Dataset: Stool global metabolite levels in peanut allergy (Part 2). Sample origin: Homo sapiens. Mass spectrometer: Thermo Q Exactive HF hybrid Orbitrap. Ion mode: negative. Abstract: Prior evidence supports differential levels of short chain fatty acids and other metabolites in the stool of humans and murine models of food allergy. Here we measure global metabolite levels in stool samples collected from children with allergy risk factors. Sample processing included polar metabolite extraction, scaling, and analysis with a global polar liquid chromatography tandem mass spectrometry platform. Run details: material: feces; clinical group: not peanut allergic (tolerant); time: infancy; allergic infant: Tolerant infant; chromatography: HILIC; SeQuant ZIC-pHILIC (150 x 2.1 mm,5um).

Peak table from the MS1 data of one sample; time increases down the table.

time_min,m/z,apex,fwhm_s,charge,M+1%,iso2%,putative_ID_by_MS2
7.17,143.0343,8.7e5,22,-,-,-,
7.17,149.0450,3.2e5,20,1,7,-,
7.21,89.0388,4.9e5,14,-,-,-,
7.26,117.0547,2.0e6,26,1,3,-,
7.30,89.0234,3.3e7,28,1,3,-,
7.30,151.0393,1.4e7,28,-,-,-,
7.35,107.0492,3.5e6,25,1,3,-,
7.35,93.0335,3.4e5,39,-,-,-,
7.38,112.9847,5.6e5,84,-,-,-,
7.38,243.1236,4.2e5,19,1,7,-,
7.42,121.0286,1.2e6,25,-,-,-,
7.42,152.0428,9.4e5,23,1,5,-,
7.42,106.0415,6.1e5,23,-,-,-,
7.42,146.0453,4.1e5,26,-,-,-,
7.42,89.0382,4.0e5,12,-,-,-,
7.42,89.0078,3.1e5,5,-,-,-,
7.44,165.0220,2.6e6,25,1,3,2,
7.48,180.0522,6.8e6,19,1,4,-,
7.55,100.9847,6.9e5,71,-,-,-,
7.55,130.1133,3.9e5,41,-,-,-,
7.57,144.9748,3.2e5,49,-,-,-,
7.59,243.0483,8.4e5,15,1,6,-,
7.62,172.0610,8.2e5,32,1,6,-,
7.64,130.0864,3.9e7,20,1,7,-,
7.64,146.9652,2.0e6,13,-,-,-,
7.64,137.1037,8.6e5,17,-,-,-,
7.64,143.0707,4.9e5,29,1,6,-,
7.67,135.0113,1.3e6,18,1,3,2,
7.67,307.0896,5.2e5,14,1,8,-,
7.67,130.1129,4.5e5,9,1,6,-,
7.67,130.0589,3.4e5,12,1,9,-,
7.69,267.0835,1.2e6,12,1,5,-,
7.72,204.0874,7.3e6,21,1,6,-,
7.72,244.0938,9.1e5,20,1,8,-,
7.72,181.0363,3.5e5,16,1,6,-,
7.74,201.1129,3.7e5,13,1,8,-,
7.78,116.0343,3.3e6,11,1,2,-,
7.78,196.0723,1.7e6,10,1,4,-,
7.80,160.0609,5.3e6,10,1,3,1,
7.80,119.0341,1.7e6,13,1,3,-,
7.80,209.0486,1.2e6,10,1,5,3,
7.83,322.1144,5.5e6,10,1,8,1,
7.83,202.0464,3.4e5,8,-,-,-,
7.85,206.0455,2.7e7,10,1,8,-,
7.85,128.0344,2.4e7,8,1,2,-,
7.85,139.0800,4.8e5,10,-,-,-,
7.88,139.0504,4.0e7,10,1,4,-,
7.88,163.0221,3.4e6,8,-,-,-,
7.88,226.0565,3.2e6,12,1,4,-,
7.88,95.0605,3.5e5,10,-,-,-,
7.88,303.1196,3.4e5,10,-,-,-,
7.88,160.0402,3.2e5,10,-,-,-,
7.94,163.0978,7.4e6,12,1,7,-,
7.94,137.0236,4.0e5,10,-,-,-,
7.97,335.1156,1.1e7,22,1,10,-,
7.97,133.0498,5.7e6,14,1,4,-,
7.97,369.0855,1.6e6,20,1,12,4,
7.97,163.1365,3.4e5,22,-,-,-,
8.00,163.0235,6.9e6,9,1,7,-,
8.00,334.1190,2.3e6,22,-,-,-,
8.00,145.0499,2.0e6,17,-,-,-,
8.00,101.0598,5.2e5,78,-,-,-,
8.00,251.1120,4.0e5,17,2,21,-,
8.00,327.0249,4.0e5,12,-,-,-,
8.03,111.0190,3.5e5,23,-,-,-,
8.06,163.0605,7.3e8,20,1,7,1,
8.06,327.1298,5.4e7,19,1,9,1,C12H23O10-
8.06,165.0759,9.1e6,19,-,-,-,
8.06,171.0515,1.7e6,17,-,-,-,
8.06,187.0718,1.5e6,15,-,-,-,
8.06,349.1114,1.2e6,17,1,16,-,
8.06,162.5673,8.4e5,10,-,-,-,
8.06,163.5559,8.3e5,12,-,-,-,
8.06,185.0425,7.8e5,20,-,-,-,
8.06,247.0433,5.3e5,19,-,-,-,
8.06,166.0537,3.2e5,251,-,-,-,
8.08,163.0980,7.6e6,15,-,-,-,
8.08,163.0225,7.0e6,15,1,6,-,
8.08,327.0223,3.5e5,19,-,-,-,
8.08,130.0594,3.3e5,17,-,-,-,
8.11,193.0712,4.1e6,17,1,6,-,
8.11,178.0713,4.6e5,17,-,-,-,
8.17,131.0901,6.5e5,7,-,-,-,
8.17,103.0391,6.1e5,76,-,-,-,
8.17,166.0796,3.8e5,18,-,-,-,
8.17,190.0716,3.6e5,16,-,-,-,
8.17,144.0295,3.2e5,15,-,-,-,
8.19,337.1310,5.9e5,22,1,22,-,
8.19,367.1355,3.7e5,10,-,-,-,
8.19,137.1039,3.7e5,8,-,-,-,
8.22,146.0451,5.4e6,13,1,3,-,
8.22,203.0672,1.6e6,13,1,9,-,
8.25,138.0190,1.0e6,12,-,-,-,
8.25,291.0891,6.6e5,10,1,9,-,
8.25,154.0570,4.4e5,16,-,-,-,
8.25,244.0283,3.8e5,15,-,-,-,
8.27,148.0430,1.6e7,15,-,-,-,
8.27,119.0340,1.4e7,13,1,2,-,
8.27,159.0771,1.2e6,14,1,5,-,
8.27,353.1089,6.3e5,10,1,13,-,
8.27,189.0867,6.1e5,21,-,-,-,
8.27,188.9924,5.5e5,14,-,-,-,
8.27,150.0389,3.2e5,13,-,-,-,
8.30,189.0400,5.9e7,14,1,7,1,
8.30,203.0822,2.5e7,17,1,10,-,
8.30,124.9905,3.1e6,11,-,-,-,
8.30,145.0612,6.6e5,11,-,-,-,
8.30,225.0642,4.7e5,18,-,-,-,
8.30,379.0883,4.1e5,11,-,-,-,
8.30,361.0947,4.0e5,11,1,16,-,
8.33,102.0551,6.0e5,11,-,-,-,
8.33,188.9939,5.4e5,6,-,-,-,
8.33,163.0991,4.0e5,17,-,-,-,
8.40,185.0217,1.8e6,11,-,-,-,
8.40,172.0610,8.1e5,14,1,6,-,
8.40,217.1078,7.0e5,13,1,8,-,
8.46,179.0556,1.5e7,15,1,4,1,
8.46,384.1515,3.0e6,16,1,10,2,C14H26NO11-
8.46,191.0557,1.1e6,35,1,5,-,
8.48,396.1512,1.2e6,16,1,14,-,
8.48,400.1462,1.0e6,12,1,13,3,
8.48,244.0936,3.9e5,18,1,9,-,
8.51,143.0456,5.3e5,12,-,-,-,
8.54,100.0394,2.0e6,21,1,2,-,
8.54,161.0086,1.8e6,13,1,4,-,
8.54,382.0991,3.8e5,13,1,15,-,
8.57,101.0234,1.9e6,19,1,1,-,
8.57,75.0077,8.2e5,13,-,-,-,
8.57,220.0824,7.4e5,18,-,-,-,
8.57,142.0504,4.2e5,16,1,5,-,
8.57,367.1355,3.5e5,13,1,13,-,
8.63,151.0254,1.8e7,17,1,4,-,
8.63,189.0763,9.2e5,28,-,-,-,
8.63,372.1161,5.7e5,14,1,11,-,
8.65,247.1187,6.3e5,14,1,11,-,
8.65,176.0924,4.8e5,14,1,5,-,
8.65,188.0673,3.3e5,21,-,-,-,
8.70,187.0973,5.2e5,12,1,7,-,
8.72,180.0523,4.5e5,16,1,9,-,
8.75,149.0448,5.1e6,32,1,3,-,
8.75,181.0363,1.3e6,13,-,-,-,
8.75,370.1354,6.3e5,19,1,8,2,
8.75,147.0658,3.6e5,12,1,5,-,
8.77,193.0714,3.9e6,17,1,4,-,
8.82,222.0980,4.0e5,17,1,7,-,
8.82,147.0658,3.1e5,10,1,6,-,
8.87,175.0719,5.7e6,14,1,4,-,
8.89,132.0658,6.1e5,12,1,3,-,
8.89,158.0818,5.4e5,13,1,4,-,
8.89,216.0875,4.0e5,14,1,6,-,
8.89,215.0228,3.5e5,13,1,5,-,
8.89,396.1624,3.3e5,12,1,14,-,
8.94,187.0357,5.7e5,13,1,3,-,
8.94,202.0717,3.5e5,22,-,-,-,
8.96,177.0399,2.5e6,16,1,3,-,
9.01,217.1079,9.2e5,11,1,5,-,
9.03,283.0786,3.0e6,39,-,-,-,
9.06,128.0708,2.5e6,15,1,3,-,
9.06,204.0874,1.3e6,11,1,5,-,
9.08,189.0763,3.1e5,12,1,7,-,
9.10,222.0405,6.2e5,15,1,10,-,
9.10,116.0479,3.6e5,17,-,-,-,
9.16,116.0707,2.8e7,18,1,4,-,
9.16,400.1460,8.3e5,15,1,14,3,
9.16,122.0846,4.2e5,14,-,-,-,
9.19,179.0555,1.6e7,18,1,4,1,
9.19,119.0340,2.9e6,15,1,2,-,
9.19,244.0938,1.9e6,17,1,6,-,
9.19,253.0928,1.2e6,15,1,7,-,
9.19,216.0875,1.1e6,13,1,6,-,
9.21,105.0184,8.6e5,11,-,-,-,
9.21,149.0123,3.3e5,6,-,-,-,
9.24,149.0447,2.8e7,17,1,4,-,
9.27,159.0655,1.5e7,15,1,6,-,
9.27,131.0453,1.3e7,15,1,2,1,
9.27,88.0393,1.2e7,15,1,1,-,
9.27,302.0550,5.0e5,17,-,-,-,
9.27,173.0563,4.2e5,13,1,6,-,
9.27,153.0275,3.5e5,16,-,-,-,
9.29,370.1356,2.3e6,18,-,-,-,
9.29,263.0997,4.1e5,12,1,8,-,
9.33,165.0398,1.5e7,15,1,3,1,
9.33,352.1360,6.2e5,18,1,12,2,
9.36,386.1303,8.2e5,15,1,13,3,
9.36,277.0864,6.0e5,13,1,9,-,
9.38,160.0610,1.1e6,16,1,5,-,
9.41,160.0609,1.1e6,16,1,5,-,
9.41,142.0502,3.3e5,18,1,7,-,
9.43,114.0551,2.4e7,17,1,4,-,
9.43,381.1516,5.7e5,12,1,14,-,
9.46,283.0785,3.3e6,18,-,-,-,
9.49,170.9963,2.9e6,12,1,1,2,
9.49,209.0664,1.7e6,11,1,4,-,
9.49,187.1084,5.7e5,12,1,5,-,
9.59,180.0661,1.3e6,15,-,-,-,
9.62,190.0934,6.4e5,15,-,-,-,
9.64,135.0290,2.3e7,16,1,4,1,
9.66,175.0608,4.0e5,14,1,5,-,
9.69,356.1203,6.3e6,16,1,9,1,
9.71,173.0814,1.1e6,11,1,4,-,
